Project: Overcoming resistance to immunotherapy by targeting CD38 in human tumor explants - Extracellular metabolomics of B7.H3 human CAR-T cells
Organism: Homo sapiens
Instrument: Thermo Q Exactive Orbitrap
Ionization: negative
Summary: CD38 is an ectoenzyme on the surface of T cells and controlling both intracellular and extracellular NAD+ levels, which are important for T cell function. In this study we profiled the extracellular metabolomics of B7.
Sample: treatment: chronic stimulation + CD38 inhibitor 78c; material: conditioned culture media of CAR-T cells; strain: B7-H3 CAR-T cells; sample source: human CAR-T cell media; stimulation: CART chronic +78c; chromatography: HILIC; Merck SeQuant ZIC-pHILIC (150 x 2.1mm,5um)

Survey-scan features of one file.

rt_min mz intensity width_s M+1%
10.33 218.030 1.5e6 39 -
10.33 382.080 1.3e6 13 13
10.33 378.065 5.0e5 14 -
10.33 316.065 4.2e5 12 -
10.33 389.985 3.5e5 27 -
10.35 76.970 1.9e6 97 -
10.35 219.051 9.2e5 10 -
10.35 196.025 6.5e5 13 -
10.35 339.057 4.7e5 16 -
10.35 368.062 3.0e5 15 -
10.37 381.083 3.9e5 12 -
10.40 168.990 7.7e5 10 -
10.40 261.026 5.0e5 15 -
10.40 274.002 4.0e5 16 -
10.42 130.022 2.4e6 9 -
10.42 361.017 2.0e6 8 10
10.42 296.038 1.4e6 18 -
10.42 363.037 7.3e5 22 -
10.42 365.053 6.2e5 21 -
10.42 258.038 5.6e5 10 -
10.42 381.048 5.2e5 14 -
10.42 468.958 3.7e5 23 -
10.44 347.042 8.2e5 16 -
10.44 211.034 3.6e5 20 -
10.44 129.014 3.1e5 9 -
10.44 355.052 3.1e5 25 -
10.46 152.980 1.7e6 15 -
10.46 487.020 1.3e6 14 23
10.46 405.029 9.1e5 14 -
10.46 336.104 7.5e5 21 -
10.46 343.028 7.0e5 15 -
10.46 385.051 6.1e5 16 -
10.46 213.001 5.1e5 14 -
10.46 147.023 4.6e5 14 -
10.46 250.986 3.4e5 17 -
10.46 173.026 3.2e5 16 -
10.46 319.047 3.1e5 12 -
10.46 146.975 2.9e5 18 -
10.48 294.993 2.4e6 17 8
10.48 454.088 1.4e6 10 -
10.48 423.039 1.4e6 13 -
10.48 217.016 1.3e6 17 12
10.48 96.977 1.0e6 94 -
10.48 505.030 7.0e5 10 24
10.48 377.017 5.9e5 9 -
10.48 191.026 5.2e5 21 -
10.48 129.038 4.7e5 9 -
10.48 147.035 4.1e5 18 -
10.48 395.027 4.0e5 8 -
10.48 191.031 3.1e5 13 -
10.50 130.998 7.8e5 21 -
10.50 441.049 6.6e5 12 -
10.50 281.027 5.0e5 14 -
10.50 293.997 4.6e5 20 -
10.50 486.024 3.7e5 14 -
10.50 216.019 3.1e5 13 -
10.50 208.046 3.1e5 17 -
10.52 83.014 2.2e6 23 -
10.52 95.980 1.7e6 94 -
10.52 429.058 6.3e5 10 -
10.52 273.072 4.5e5 10 -
10.52 251.017 3.3e5 12 -
10.52 520.990 3.1e5 12 -
10.54 425.003 1.8e6 13 19
10.54 245.030 1.3e6 14 -
10.54 443.013 9.6e5 14 -
10.54 502.980 6.5e5 13 20
10.54 361.038 4.7e5 15 -
10.54 391.012 4.1e5 8 -
10.56 453.025 1.3e6 7 13
10.56 313.004 7.8e5 21 -
10.56 74.007 4.6e5 5 -
10.58 501.023 9.4e5 6 -
10.58 431.043 7.8e5 8 -
10.58 387.054 6.6e5 8 -
10.58 471.036 5.0e5 8 -
10.58 276.972 4.7e5 7 -
10.58 294.083 4.1e5 12 -
10.58 278.996 4.0e5 7 -
10.58 233.077 3.5e5 9 -
10.58 369.043 3.2e5 7 -
10.58 413.033 3.1e5 6 -
10.58 251.003 2.9e5 23 -
10.58 446.074 2.8e5 8 -
10.60 151.984 2.5e6 10 -
10.60 175.984 6.4e5 20 -
10.60 117.997 5.8e5 9 -
10.60 341.072 4.6e5 40 -
10.60 629.698 4.0e5 16 53
10.60 399.041 3.4e5 9 -
10.60 153.980 3.2e5 8 -
10.60 439.029 3.1e5 6 -
10.62 247.030 2.7e6 9 -
10.62 228.051 5.2e5 15 -
10.62 265.056 3.3e5 14 -
10.62 249.026 3.1e5 8 -
10.63 406.031 1.9e6 6 -
10.63 358.975 1.4e6 6 -
10.63 424.041 9.7e5 6 -
10.63 379.032 7.3e5 21 -
10.63 330.953 6.4e5 6 -
10.63 456.952 4.6e5 6 -
10.63 310.978 4.0e5 5 -
10.65 377.017 6.2e5 7 -
10.65 136.949 5.9e5 9 -
10.65 397.043 4.6e5 16 -
10.65 242.030 4.4e5 28 -
10.65 423.022 4.4e5 5 -
10.65 434.970 3.9e5 7 -
10.65 378.036 3.1e5 5 -
10.65 374.959 2.8e5 6 -
10.67 296.982 2.1e6 7 -
10.67 394.959 1.8e6 6 -
10.67 314.993 7.6e5 7 -
10.67 118.951 7.4e5 29 -
10.67 304.991 5.5e5 10 -
10.67 245.006 4.5e5 12 -
10.67 393.963 3.0e5 5 -
10.69 96.966 2.3e6 7 -
10.69 198.917 1.8e6 17 -
10.69 96.965 1.7e6 9 -
10.69 194.935 1.4e6 10 -
10.69 229.011 1.2e6 10 -
10.69 228.027 5.1e5 16 -
10.69 295.986 4.4e5 8 -
10.69 326.988 4.3e5 9 -
10.71 534.804 6.0e5 21 -
10.71 194.873 4.0e5 9 -
10.71 296.894 3.9e5 12 -
10.71 157.123 3.9e5 362 -
10.71 274.140 3.0e5 12 -
10.73 175.946 8.2e5 13 -
10.73 397.889 7.4e5 15 -
10.73 296.869 4.4e5 12 -
10.73 298.858 3.5e5 8 -
10.73 316.909 3.0e5 14 -
10.75 488.877 2.4e6 10 -
10.75 586.854 1.7e6 9 -
10.75 412.869 1.6e6 10 18
10.75 394.846 1.5e6 12 -
10.75 510.860 1.2e6 15 -
10.75 441.079 1.1e6 9 -
10.75 684.833 1.1e6 9 -
10.75 134.943 9.3e5 12 -
10.75 652.757 8.0e5 12 -
10.75 330.879 7.5e5 15 -
10.75 634.746 7.1e5 7 -
10.75 428.856 7.1e5 14 -
10.75 538.818 6.8e5 10 -
10.75 232.902 5.6e5 19 -
10.75 308.057 5.5e5 10 -
10.75 276.885 5.4e5 9 -
10.75 246.128 5.1e5 15 -
10.75 122.966 4.5e5 16 -
10.75 436.828 4.2e5 17 -
10.75 260.088 4.2e5 13 -
10.75 325.874 3.9e5 7 -
10.75 401.069 3.0e5 13 -
10.75 220.943 2.9e5 13 -
10.75 495.866 2.9e5 13 -
10.77 132.946 2.7e6 12 -
10.77 610.801 2.2e6 16 -
10.77 140.976 1.9e6 13 -
10.77 316.869 1.7e6 10 -
10.77 496.862 1.2e6 14 -
10.77 539.055 9.2e5 9 -
10.77 86.025 9.1e5 17 -
10.77 202.932 7.2e5 13 -
10.77 732.724 6.6e5 8 -
10.77 360.876 6.6e5 12 -
10.77 782.811 6.3e5 10 -
10.77 618.787 6.2e5 9 -
10.77 256.910 5.4e5 10 -
10.77 608.836 5.3e5 15 -
10.77 156.936 4.4e5 12 -
10.77 432.856 4.3e5 9 -
10.77 510.843 3.4e5 14 -
10.77 226.012 3.4e5 8 -
10.77 180.066 3.3e5 55 -
10.77 227.115 3.1e5 12 -
10.77 392.904 3.1e5 9 -
10.79 343.102 2.5e6 12 13
10.79 314.880 1.7e6 12 12
10.79 88.988 1.4e6 17 -
10.79 103.003 9.8e5 13 -
10.79 110.024 8.7e5 29 -
10.79 234.913 7.3e5 16 -
10.79 300.909 6.5e5 12 -
10.79 96.944 6.2e5 12 -
10.79 554.780 5.1e5 9 -
10.79 139.980 4.6e5 15 -
10.79 96.981 4.1e5 12 -
10.79 237.902 3.9e5 10 -
10.79 96.960 3.9e5 8 -
10.79 256.917 3.3e5 9 -
10.79 182.046 3.3e5 6 -
10.79 154.998 3.1e5 14 -
10.79 637.034 2.9e5 10 -
10.81 96.973 2.3e6 12 -
10.81 311.037 1.7e6 12 15
10.81 172.025 1.5e6 10 -
10.81 356.999 1.0e6 13 -
10.81 255.912 8.1e5 12 -
10.81 474.812 8.0e5 9 -
10.81 337.089 7.4e5 24 -
10.81 142.014 6.8e5 17 -
10.81 458.852 6.5e5 12 -
10.81 130.022 6.2e5 5 -
10.81 219.175 5.7e5 502 -
10.81 126.019 4.0e5 24 -
10.81 238.899 3.5e5 9 -
10.81 205.035 3.0e5 14 -
10.83 259.022 2.8e6 20 -
10.83 73.029 9.1e5 52 -
10.83 131.046 9.0e5 29 -
10.83 96.974 7.6e5 13 -
10.83 274.981 5.4e5 15 -
10.83 136.962 4.5e5 29 -
10.83 200.943 3.4e5 32 -
10.85 333.059 1.0e6 10 -
10.85 193.035 6.6e5 22 -
10.85 236.041 4.5e5 13 -
10.85 280.909 3.8e5 15 -
10.85 117.036 3.5e5 8 -
10.85 167.046 3.3e5 27 -
10.87 106.022 4.9e5 17 -
10.87 230.991 4.7e5 10 -
10.87 181.071 4.1e5 42 -
10.89 363.068 1.7e6 15 17
10.89 179.047 7.0e5 5 -
10.89 221.060 5.7e5 9 -
10.89 217.029 3.9e5 16 -
10.89 394.031 3.7e5 9 -
10.89 380.943 2.9e5 7 -
10.90 333.027 3.0e6 8 9
10.90 177.004 2.9e6 16 6
10.90 377.017 2.0e6 9 17
10.90 274.025 1.7e6 7 -
10.90 461.044 1.6e6 12 14
10.90 395.027 1.6e6 9 16
10.90 238.977 1.5e6 9 -
10.90 349.022 1.3e6 10 13
10.90 318.015 1.2e6 7 -
10.90 299.015 9.2e5 12 -
10.90 363.002 8.3e5 9 -
10.90 332.030 6.7e5 8 -
10.90 206.030 5.1e5 15 -
10.90 376.020 4.2e5 12 -
10.90 281.970 4.1e5 12 -
10.90 189.004 4.1e5 12 -
10.90 237.980 4.0e5 8 -
10.90 316.954 3.7e5 13 -
10.90 348.025 3.3e5 8 -
10.90 225.061 3.1e5 12 -
10.90 632.783 3.1e5 10 -
10.90 182.996 3.0e5 13 -
10.92 351.037 2.0e6 9 15
10.92 282.966 1.9e6 8 -
10.92 279.072 1.4e6 14 13
10.92 215.032 1.1e6 13 -
10.92 443.034 8.9e5 10 -
10.92 291.083 7.8e5 14 -
10.92 205.052 7.8e5 12 -
10.92 429.024 7.5e5 10 -
10.92 216.051 6.6e5 14 -
10.92 170.046 6.4e5 13 -
10.92 312.977 4.6e5 13 -
10.92 305.032 4.5e5 9 -
10.92 359.119 3.1e5 7 -
10.92 278.036 3.0e5 9 -
10.92 247.026 2.9e5 7 -
10.94 273.072 1.8e6 12 -
10.94 141.019 1.1e6 22 -
10.94 243.062 8.7e5 13 -
10.94 285.018 7.4e5 13 -
10.94 201.038 5.2e5 8 -
10.94 320.067 4.7e5 7 -
10.94 196.894 3.5e5 15 -
10.94 187.072 3.4e5 13 -
10.94 454.838 2.9e5 13 -
10.96 345.057 2.9e6 10 14
10.96 321.063 2.0e6 8 11
10.96 364.057 1.2e6 8 -
10.96 200.986 8.4e5 12 -
10.96 170.993 8.3e5 14 -
10.96 379.069 7.4e5 8 -
10.96 252.924 5.6e5 18 -
10.96 511.111 3.7e5 7 -
10.96 177.040 3.3e5 18 -
10.96 236.988 2.9e5 13 -
10.96 221.012 2.9e5 15 -
10.98 140.983 1.3e6 9 -
10.98 397.079 5.2e5 7 -
10.98 114.019 4.5e5 31 -
10.98 387.010 3.4e5 7 -
11.00 261.007 2.0e6 9 -
11.00 124.040 1.9e6 252 -
11.00 278.051 1.5e6 9 -
11.00 218.030 1.4e6 10 -
11.00 159.030 9.4e5 49 -
11.00 91.040 8.3e5 172 -
11.00 461.059 4.4e5 10 -
11.00 213.051 3.8e5 9 -
11.00 283.029 3.7e5 13 -
11.00 230.996 3.5e5 10 -
11.00 124.988 3.4e5 12 -
11.00 207.051 3.4e5 17 -
11.00 144.066 3.1e5 50 -
11.00 727.067 2.9e5 13 -
11.00 117.036 2.8e5 5 -
11.02 531.110 2.6e6 12 14
11.02 259.057 2.2e6 12 11
11.02 289.032 1.7e6 9 -
11.02 629.089 1.2e6 10 21
11.02 469.204 8.3e5 14 24
11.02 142.998 7.1e5 10 -
11.02 201.004 4.9e5 10 -
11.02 279.035 4.3e5 13 -
11.02 348.093 4.2e5 31 -
11.02 335.073 4.1e5 15 -
11.02 186.004 3.8e5 8 -
11.02 266.088 3.6e5 8 -
11.02 229.035 3.3e5 12 -
11.02 174.040 3.0e5 16 -
11.02 316.937 3.0e5 12 -
11.02 351.104 2.8e5 18 -
11.04 362.084 1.7e6 30 -
11.04 245.030 1.5e6 10 11
11.04 185.009 1.1e6 9 -
11.04 305.062 8.4e5 10 -
11.04 455.116 5.8e5 13 -
11.04 257.030 5.1e5 13 -
11.04 275.040 4.9e5 12 -
11.04 260.041 4.2e5 8 -
11.04 371.025 4.0e5 30 -
11.04 213.040 3.9e5 9 -
11.04 307.030 3.8e5 12 -
11.04 259.046 3.7e5 13 -
11.04 367.051 3.7e5 8 -
11.04 749.050 3.4e5 8 -
11.06 319.030 1.8e6 8 13
11.06 395.064 1.6e6 9 13
11.06 149.009 7.8e5 8 -
11.06 651.071 4.7e5 9 -
11.06 394.067 4.5e5 9 -
11.06 247.046 4.4e5 9 -
11.06 249.061 3.6e5 10 -
11.06 261.025 3.2e5 21 -
11.06 317.146 3.0e5 22 -
11.08 131.082 2.7e6 14 5
11.08 146.993 4.4e5 6 -
11.10 425.038 1.7e6 7 16
11.10 477.069 1.1e6 10 -
11.10 267.107 8.6e5 13 -
11.10 217.035 8.0e5 10 -
11.10 671.322 6.6e5 10 29
11.10 135.023 6.5e5 15 -
11.10 108.045 6.3e5 37 -
11.10 439.130 4.5e5 14 -
11.10 553.093 3.9e5 9 -
11.10 476.072 2.9e5 9 -
11.12 407.027 3.0e6 12 17
11.12 406.031 7.7e5 9 -
11.12 371.134 4.6e5 12 -
11.12 769.302 4.5e5 8 -
11.12 381.048 3.4e5 27 -
11.12 275.136 3.1e5 14 -
11.14 328.937 1.1e6 23 -
11.14 392.015 1.0e6 12 -
11.14 469.063 8.5e5 12 -
11.14 580.258 7.6e5 64 -
11.14 494.059 3.4e5 22 -
11.15 272.041 2.8e6 16 12
11.15 75.009 2.0e6 34 -
11.15 350.041 5.9e5 18 -
11.15 134.987 3.5e5 6 -
11.17 543.178 2.0e6 9 25
11.17 641.157 1.0e6 10 20
11.17 135.037 7.4e5 21 -
11.17 380.036 3.2e5 15 -
11.19 135.024 1.5e6 7 -
11.19 217.119 4.4e5 14 -
11.19 663.139 4.0e5 10 -
11.19 72.993 3.3e5 14 -
11.19 207.004 3.2e5 13 -
11.21 279.052 1.3e6 16 10
11.21 456.992 1.2e6 13 36
11.21 145.098 1.1e6 16 -
11.21 326.973 1.0e6 16 -
11.21 306.051 5.0e5 12 -
11.21 105.757 4.1e5 13 -
11.21 405.128 3.0e5 14 -
11.21 161.026 2.8e5 22 -
11.23 379.032 1.9e6 16 -
11.23 307.047 1.5e6 14 14
11.23 437.018 1.1e6 12 16
11.23 157.011 9.0e5 17 -
11.23 352.040 3.2e5 16 -
11.25 415.036 2.4e6 16 15
11.25 422.984 6.1e5 16 -
